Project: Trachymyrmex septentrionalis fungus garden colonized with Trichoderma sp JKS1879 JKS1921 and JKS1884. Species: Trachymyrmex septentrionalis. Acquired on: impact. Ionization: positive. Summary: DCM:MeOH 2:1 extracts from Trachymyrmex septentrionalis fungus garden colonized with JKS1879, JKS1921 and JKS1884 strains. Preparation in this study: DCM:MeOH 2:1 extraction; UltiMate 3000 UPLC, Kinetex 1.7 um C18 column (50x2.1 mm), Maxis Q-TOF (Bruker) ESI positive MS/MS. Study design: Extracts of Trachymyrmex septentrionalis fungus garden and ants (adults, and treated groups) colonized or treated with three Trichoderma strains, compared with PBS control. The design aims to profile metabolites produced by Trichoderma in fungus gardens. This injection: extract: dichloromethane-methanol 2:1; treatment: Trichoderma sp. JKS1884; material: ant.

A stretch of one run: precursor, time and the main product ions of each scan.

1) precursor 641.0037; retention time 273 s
227.131 [0.08];
249.085 [0.08];
327.991 [0.08];
381.069 [0.10];
387.167 [0.08];
433.040 [0.07];
476.289 [0.08];
525.153 [0.09];
541.016 [0.10];
541.999 [0.11];
582.014 [0.08];
602.023 [1.00];
603.029 [0.15];
622.077 [0.08]

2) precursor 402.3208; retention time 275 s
97.072 [0.07];
118.970 [0.04];
123.122 [0.04];
143.091 [0.04];
144.106 [0.20];
167.141 [0.08];
205.194 [0.13];
223.207 [0.36];
224.213 [0.05];
255.155 [0.06];
325.238 [0.37];
326.245 [0.15];
343.248 [0.05];
402.319 [1.00]

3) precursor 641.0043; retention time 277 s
108.949 [0.11];
136.121 [0.07];
217.163 [0.08];
231.101 [0.08];
236.916 [0.09];
271.086 [0.09];
518.003 [0.30];
534.966 [0.08];
540.009 [0.18];
545.701 [0.07];
582.001 [0.08];
602.019 [1.00];
622.027 [0.20];
640.999 [0.20]

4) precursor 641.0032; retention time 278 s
123.121 [0.09];
403.010 [0.07];
497.001 [0.08];
499.404 [0.08];
517.999 [0.08];
579.027 [0.08];
582.017 [0.11];
582.956 [0.07];
602.024 [1.00];
603.016 [0.13];
617.448 [0.08];
631.517 [0.12]

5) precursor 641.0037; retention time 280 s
161.012 [0.06];
250.185 [0.07];
324.119 [0.07];
333.109 [0.07];
352.844 [0.07];
358.216 [0.06];
394.842 [0.06];
540.023 [0.07];
582.013 [0.12];
599.969 [0.06];
600.232 [0.07];
602.018 [1.00];
603.041 [0.16];
641.001 [0.08]

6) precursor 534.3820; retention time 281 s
143.120 [0.13];
147.116 [0.15];
171.152 [0.13];
185.168 [0.30];
196.176 [0.10];
214.181 [0.76];
227.175 [0.10];
242.175 [1.00];
243.177 [0.14];
253.167 [0.19];
341.245 [0.38];
352.239 [0.11];
486.334 [0.14];
501.351 [0.13]

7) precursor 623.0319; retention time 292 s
289.943 [0.08];
331.953 [0.12];
351.961 [0.09];
393.970 [0.22];
413.976 [0.15];
415.973 [0.12];
455.986 [0.22];
457.984 [0.05];
475.993 [0.22];
477.988 [0.39];
540.005 [1.00];
541.010 [0.12];
558.016 [0.33];
623.032 [0.88]

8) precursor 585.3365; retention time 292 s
123.119 [0.06];
159.068 [0.08];
160.069 [0.04];
167.028 [0.04];
202.108 [0.05];
216.125 [1.00];
217.126 [0.11];
242.151 [0.03];
324.218 [0.07];
325.234 [0.03];
371.214 [0.10];
372.226 [0.03];
558.016 [0.05];
585.340 [0.12]

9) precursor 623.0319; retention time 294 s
289.944 [0.06];
331.953 [0.14];
351.960 [0.09];
393.970 [0.24];
413.976 [0.14];
415.972 [0.14];
455.989 [0.21];
457.983 [0.05];
475.992 [0.23];
477.989 [0.38];
540.006 [1.00];
541.008 [0.12];
558.016 [0.32];
623.033 [0.97]

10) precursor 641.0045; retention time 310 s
207.142 [0.12];
232.070 [0.14];
314.274 [0.13];
348.186 [0.12];
398.239 [1.00];
399.245 [0.44];
432.204 [0.14];
455.995 [0.12];
472.170 [0.13];
498.013 [0.14];
602.025 [0.85];
603.038 [0.30];
624.037 [0.17];
640.998 [0.23]

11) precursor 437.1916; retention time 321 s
121.032 [0.06];
149.062 [0.16];
159.081 [0.03];
202.109 [0.04];
223.032 [0.02];
241.120 [0.11];
243.135 [0.04];
259.053 [0.07];
287.076 [0.03];
303.120 [0.05];
310.093 [0.03];
328.102 [0.03];
435.138 [0.03];
437.191 [1.00]

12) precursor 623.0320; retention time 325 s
289.943 [0.06];
331.953 [0.11];
351.960 [0.09];
393.969 [0.22];
413.976 [0.14];
415.971 [0.14];
455.988 [0.20];
457.983 [0.07];
475.993 [0.21];
477.989 [0.34];
540.006 [1.00];
541.009 [0.10];
558.016 [0.32];
623.032 [0.97]

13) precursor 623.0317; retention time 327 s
289.944 [0.05];
331.954 [0.11];
351.961 [0.09];
393.969 [0.24];
413.976 [0.12];
415.972 [0.13];
455.986 [0.20];
457.984 [0.06];
475.994 [0.25];
477.989 [0.33];
540.007 [1.00];
541.006 [0.14];
558.017 [0.34];
623.032 [1.00]

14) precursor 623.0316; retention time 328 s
289.945 [0.07];
331.953 [0.13];
351.960 [0.09];
393.970 [0.25];
413.975 [0.17];
415.972 [0.15];
455.985 [0.21];
457.981 [0.08];
475.993 [0.24];
477.989 [0.38];
540.004 [1.00];
541.009 [0.13];
558.017 [0.36];
623.031 [0.94]

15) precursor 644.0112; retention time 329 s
265.007 [0.04];
283.016 [0.12];
286.990 [1.00];
287.996 [0.08];
305.001 [0.15];
437.191 [0.04];
438.203 [0.05];
461.202 [0.06];
462.183 [0.04];
479.213 [0.05];
602.032 [0.10];
641.265 [0.20];
642.271 [0.05];
644.010 [0.19]

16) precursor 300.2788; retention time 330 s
96.097 [0.17];
102.092 [0.10];
106.091 [0.13];
109.097 [0.11];
140.147 [1.00];
141.156 [0.21];
147.118 [0.11];
202.108 [0.09];
209.151 [0.35];
219.020 [0.09];
235.164 [0.11];
264.743 [0.11];
284.298 [0.38];
298.308 [0.32]

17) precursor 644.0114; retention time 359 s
140.073 [0.15];
152.073 [0.14];
170.083 [0.13];
188.094 [0.22];
206.103 [0.12];
220.035 [0.10];
276.061 [0.08];
294.068 [0.11];
339.288 [1.00];
340.289 [0.16];
558.318 [0.11];
559.315 [0.11];
602.023 [0.09];
644.019 [0.27]

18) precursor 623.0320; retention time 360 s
289.944 [0.06];
331.953 [0.15];
351.958 [0.10];
393.970 [0.25];
413.974 [0.13];
415.973 [0.13];
455.987 [0.18];
457.985 [0.07];
475.993 [0.24];
477.987 [0.43];
540.005 [1.00];
541.007 [0.12];
558.017 [0.34];
623.031 [0.98]

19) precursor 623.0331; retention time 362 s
289.943 [0.08];
331.951 [0.09];
351.962 [0.08];
393.970 [0.22];
413.977 [0.15];
415.972 [0.17];
455.985 [0.17];
457.979 [0.06];
475.993 [0.21];
477.988 [0.36];
540.006 [1.00];
541.010 [0.12];
558.016 [0.30];
623.032 [0.96]

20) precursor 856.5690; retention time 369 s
104.112 [0.28];
146.985 [0.05];
339.290 [0.03];
485.262 [0.83];
486.266 [0.18];
487.267 [0.04];
544.336 [1.00];
545.338 [0.30];
546.345 [0.06]

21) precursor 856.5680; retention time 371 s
104.112 [0.31];
105.115 [0.02];
146.985 [0.07];
339.285 [0.04];
483.245 [0.03];
485.264 [0.98];
486.267 [0.22];
487.267 [0.03];
544.337 [1.00];
545.340 [0.30];
546.345 [0.06]

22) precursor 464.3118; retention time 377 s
98.103 [0.05];
123.122 [0.06];
155.009 [0.04];
158.097 [0.03];
289.042 [0.03];
292.299 [1.00];
293.299 [0.21];
310.311 [0.16];
311.313 [0.04];
325.167 [0.04];
390.288 [0.05];
446.296 [0.04];
447.309 [0.03];
464.311 [0.06]

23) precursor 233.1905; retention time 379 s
107.054 [1.00];
108.057 [0.07];
121.069 [0.12];
135.083 [0.28];
149.101 [0.06];
150.103 [0.02];
163.113 [0.08]

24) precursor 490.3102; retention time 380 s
133.091 [0.35];
155.097 [0.11];
177.162 [0.11];
191.025 [0.12];
211.091 [0.11];
221.139 [0.18];
231.977 [0.15];
255.207 [0.11];
258.235 [0.11];
309.948 [0.12];
315.189 [0.12];
317.216 [0.12];
482.287 [0.11];
490.311 [1.00]

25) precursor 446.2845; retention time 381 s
96.088 [0.05];
109.069 [0.06];
109.109 [0.05];
122.031 [0.05];
133.088 [0.18];
161.102 [0.07];
175.094 [0.05];
177.115 [0.10];
188.106 [0.04];
221.135 [0.07];
246.132 [0.04];
309.180 [0.05];
443.358 [0.05];
446.286 [1.00]

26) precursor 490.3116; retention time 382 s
133.090 [0.41];
150.138 [0.09];
173.107 [0.09];
177.113 [0.16];
179.002 [0.12];
195.124 [0.13];
227.931 [0.09];
239.151 [0.25];
283.172 [0.12];
327.019 [0.09];
481.264 [0.10];
482.253 [0.10];
487.311 [0.09];
490.311 [1.00]

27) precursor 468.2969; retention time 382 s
124.080 [0.07];
133.091 [0.26];
155.100 [0.06];
166.093 [0.06];
177.113 [0.28];
221.145 [0.07];
261.140 [0.06];
315.180 [0.06];
335.115 [0.06];
391.188 [0.08];
393.217 [0.09];
437.219 [0.05];
466.531 [0.06];
468.298 [1.00]

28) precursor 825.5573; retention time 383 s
133.091 [0.01];
177.115 [0.01];
189.127 [0.01];
228.040 [0.01];
269.183 [0.01];
308.838 [0.01];
333.245 [0.01];
360.962 [0.01];
412.240 [0.01];
462.276 [0.01];
511.116 [0.01];
526.283 [0.01];
534.127 [0.01];
825.557 [1.00]

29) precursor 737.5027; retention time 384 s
599.495 [0.01];
737.502 [1.00]

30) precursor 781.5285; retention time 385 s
124.044 [0.01];
177.111 [0.01];
184.075 [0.29];
185.073 [0.02];
213.008 [0.01];
377.358 [0.01];
484.338 [0.01];
499.357 [0.01];
504.311 [0.01];
561.450 [0.01];
570.226 [0.01];
739.540 [0.01];
742.325 [0.01];
781.530 [1.00]

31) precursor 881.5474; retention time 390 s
300.154 [0.30];
381.256 [0.18];
412.259 [0.17];
413.238 [0.57];
438.269 [0.19];
498.288 [0.29];
512.306 [1.00];
608.375 [0.25];
612.408 [0.35];
613.406 [0.25];
739.414 [0.20];
739.440 [0.19];
740.442 [0.27];
839.531 [0.20]

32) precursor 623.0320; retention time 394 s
289.943 [0.07];
331.953 [0.10];
351.960 [0.09];
393.970 [0.19];
413.977 [0.13];
415.971 [0.12];
455.986 [0.21];
457.982 [0.06];
475.993 [0.23];
477.988 [0.41];
540.005 [0.92];
541.010 [0.08];
558.016 [0.34];
623.033 [1.00]

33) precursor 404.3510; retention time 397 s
103.060 [0.07];
131.052 [0.25];
137.062 [0.17];
145.067 [0.17];
149.062 [1.00];
150.067 [0.11];
151.078 [0.44];
152.077 [0.07];
159.082 [0.07];
163.078 [0.44];
177.091 [0.21];
191.110 [0.08];
387.324 [0.17];
404.352 [0.27]

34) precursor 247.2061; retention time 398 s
107.054 [1.00];
108.059 [0.08];
121.070 [0.06];
124.091 [0.06];
135.084 [0.62];
136.087 [0.04];
148.090 [0.04];
149.107 [0.03];
163.114 [0.52];
164.120 [0.08]

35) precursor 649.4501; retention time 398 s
131.976 [0.01];
153.097 [0.01];
184.073 [0.02];
185.083 [0.01];
222.031 [0.01];
227.058 [0.01];
242.155 [0.01];
265.255 [0.01];
266.239 [0.01];
377.100 [0.01];
509.378 [0.02];
510.390 [0.01];
554.330 [0.01];
649.451 [1.00]

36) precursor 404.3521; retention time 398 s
103.061 [0.06];
117.070 [0.08];
131.053 [0.17];
131.085 [0.08];
137.062 [0.29];
145.066 [0.26];
149.063 [1.00];
151.076 [0.36];
159.086 [0.28];
163.079 [0.63];
177.092 [0.33];
191.106 [0.10];
387.321 [0.27];
404.349 [0.27]

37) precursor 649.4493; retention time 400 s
97.110 [0.04];
123.122 [0.03];
165.176 [0.03];
171.128 [0.03];
184.077 [0.03];
226.146 [0.12];
229.136 [0.03];
244.155 [0.24];
322.235 [0.03];
340.296 [0.03];
451.260 [0.06];
508.397 [0.11];
512.305 [0.05];
649.450 [1.00]

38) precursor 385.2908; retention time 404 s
109.022 [0.02];
123.120 [0.02];
184.083 [0.02];
217.120 [0.02];
220.178 [0.03];
268.902 [0.02];
271.166 [0.02];
283.280 [0.02];
313.117 [0.02];
321.311 [0.02];
324.324 [0.12];
349.146 [0.02];
385.292 [1.00]

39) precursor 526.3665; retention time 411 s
146.070 [0.04];
184.074 [0.18];
196.083 [0.04];
208.077 [0.07];
224.141 [0.04];
233.119 [0.04];
375.186 [0.05];
468.270 [0.06];
468.326 [1.00];
469.332 [0.32];
470.343 [0.04];
524.350 [0.05];
524.550 [0.05];
526.366 [0.48]

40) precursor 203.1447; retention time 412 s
105.074 [0.04];
107.055 [1.00];
107.079 [0.03];
108.057 [0.03];
115.057 [0.04];
120.065 [0.03];
121.080 [0.03];
133.068 [0.16];
134.074 [0.05];
135.084 [0.26];
136.091 [0.03];
148.091 [0.04];
175.118 [0.03];
187.068 [0.02]

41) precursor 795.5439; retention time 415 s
133.091 [0.08];
134.082 [0.05];
184.078 [0.12];
204.088 [0.08];
213.158 [0.04];
279.195 [0.04];
283.012 [0.05];
320.983 [0.05];
352.877 [0.04];
355.152 [0.05];
378.913 [0.05];
378.943 [0.04];
793.520 [0.04];
795.546 [1.00]

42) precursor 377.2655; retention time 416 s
102.098 [0.05];
107.091 [0.08];
142.080 [0.12];
149.132 [0.06];
155.090 [0.05];
157.104 [1.00];
158.106 [0.17];
159.120 [0.15];
171.116 [0.07];
173.134 [0.05];
197.136 [0.14];
211.145 [0.09];
237.172 [0.06];
377.262 [0.07]

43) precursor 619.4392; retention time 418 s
289.946 [0.02];
291.941 [0.02];
331.953 [0.04];
351.960 [0.03];
393.970 [0.08];
413.976 [0.05];
415.971 [0.05];
455.987 [0.06];
475.994 [0.09];
477.989 [0.12];
540.006 [0.33];
541.006 [0.02];
558.017 [0.13];
619.440 [1.00]

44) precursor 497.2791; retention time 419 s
105.071 [0.02];
226.255 [0.02];
235.024 [0.02];
236.048 [0.02];
249.128 [0.02];
265.049 [0.02];
385.153 [0.04];
386.150 [0.02];
441.215 [0.50];
442.223 [0.06];
494.550 [0.02];
494.579 [0.02];
495.574 [0.02];
497.276 [1.00]

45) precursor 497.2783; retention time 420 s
184.081 [0.01];
214.134 [0.01];
235.051 [0.02];
251.051 [0.01];
271.219 [0.01];
309.121 [0.02];
385.145 [0.02];
441.215 [0.39];
442.217 [0.19];
443.219 [0.02];
459.255 [0.01];
494.559 [0.02];
495.525 [0.02];
497.277 [1.00]

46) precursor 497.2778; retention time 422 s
159.121 [0.01];
184.084 [0.01];
226.200 [0.01];
235.053 [0.03];
309.122 [0.03];
328.129 [0.01];
385.153 [0.02];
386.160 [0.02];
439.164 [0.01];
441.215 [0.33];
442.220 [0.12];
457.387 [0.02];
494.566 [0.01];
497.277 [1.00]

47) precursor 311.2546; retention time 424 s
138.135 [0.03];
166.107 [0.03];
173.098 [0.03];
175.147 [0.02];
185.197 [0.04];
268.124 [0.03];
303.177 [0.03];
309.310 [0.03];
311.254 [1.00]

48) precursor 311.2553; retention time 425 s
95.082 [0.07];
96.091 [0.06];
97.106 [0.08];
159.119 [0.05];
161.108 [0.05];
200.072 [0.06];
208.125 [0.06];
253.023 [0.07];
256.073 [0.07];
267.108 [0.07];
267.281 [0.06];
281.053 [0.06];
304.191 [0.05];
311.253 [1.00]

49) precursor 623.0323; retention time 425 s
289.944 [0.06];
331.953 [0.13];
351.960 [0.08];
393.969 [0.24];
413.975 [0.15];
415.971 [0.15];
455.987 [0.21];
457.983 [0.06];
475.993 [0.22];
477.989 [0.43];
540.007 [0.99];
541.009 [0.13];
558.018 [0.33];
623.032 [1.00]

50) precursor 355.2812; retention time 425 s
95.093 [0.03];
135.084 [0.03];
296.332 [0.17];
297.333 [0.03];
303.187 [0.03];
338.377 [1.00];
339.379 [0.16];
355.283 [0.39]

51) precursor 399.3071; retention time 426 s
102.097 [0.05];
106.076 [0.06];
145.052 [0.06];
161.969 [0.05];
172.087 [0.05];
193.045 [0.06];
199.147 [0.08];
311.272 [0.05];
311.298 [0.11];
323.358 [0.05];
325.097 [0.06];
341.206 [0.06];
353.290 [0.04];
399.309 [1.00]

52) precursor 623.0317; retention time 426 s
289.944 [0.06];
331.951 [0.12];
351.959 [0.09];
393.969 [0.21];
413.976 [0.16];
415.972 [0.14];
455.985 [0.21];
457.982 [0.07];
475.993 [0.22];
477.988 [0.40];
540.006 [1.00];
541.009 [0.12];
558.015 [0.35];
623.032 [0.89]

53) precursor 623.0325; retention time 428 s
289.941 [0.06];
331.952 [0.11];
351.961 [0.08];
393.970 [0.21];
413.977 [0.17];
415.972 [0.14];
455.987 [0.17];
457.984 [0.07];
475.993 [0.24];
477.988 [0.43];
540.005 [1.00];
541.008 [0.13];
558.016 [0.30];
623.031 [0.84]

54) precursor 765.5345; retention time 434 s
97.108 [0.02];
141.120 [0.02];
184.074 [0.19];
185.074 [0.02];
216.984 [0.02];
323.256 [0.02];
410.314 [0.02];
482.335 [0.02];
548.329 [0.02];
577.527 [0.02];
582.433 [0.02];
622.499 [0.02];
715.466 [0.03];
765.536 [1.00]

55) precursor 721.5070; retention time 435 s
104.117 [0.01];
126.064 [0.01];
131.075 [0.01];
134.086 [0.01];
146.988 [0.01];
184.076 [0.31];
185.078 [0.07];
186.075 [0.02];
242.943 [0.01];
337.270 [0.03];
384.356 [0.01];
503.368 [0.01];
717.974 [0.01];
721.509 [1.00]

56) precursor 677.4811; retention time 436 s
98.993 [0.01];
184.075 [0.20];
185.069 [0.01];
216.150 [0.01];
495.400 [0.01];
674.443 [0.01];
677.481 [1.00]

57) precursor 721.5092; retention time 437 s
125.004 [0.04];
151.097 [0.05];
184.074 [1.00];
185.075 [0.10];
204.084 [0.08];
259.164 [0.05];
285.251 [0.04];
299.076 [0.06];
337.270 [0.13];
367.211 [0.04];
442.243 [0.06];
577.506 [0.09];
719.456 [0.05];
721.501 [0.53]

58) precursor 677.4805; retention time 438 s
173.121 [0.03];
184.076 [1.00];
185.076 [0.03];
219.171 [0.03];
229.152 [0.03];
230.144 [0.04];
242.140 [0.03];
242.158 [0.03];
348.296 [0.03];
349.213 [0.09];
495.401 [0.21];
496.403 [0.04];
520.080 [0.03];
677.480 [0.56]

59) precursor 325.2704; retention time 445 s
97.108 [0.03];
98.110 [0.03];
134.108 [0.03];
166.125 [0.04];
196.163 [0.03];
198.130 [0.03];
202.111 [0.03];
268.302 [0.04];
270.318 [0.03];
284.265 [0.03];
286.314 [0.04];
323.179 [0.03];
323.342 [0.04];
325.271 [1.00]

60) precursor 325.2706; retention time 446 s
109.106 [0.06];
121.103 [0.07];
133.977 [0.06];
145.050 [0.06];
152.172 [0.07];
168.142 [0.07];
203.044 [0.08];
207.117 [0.08];
231.133 [0.06];
268.118 [0.07];
280.261 [0.07];
284.330 [0.07];
323.348 [0.09];
325.270 [1.00]
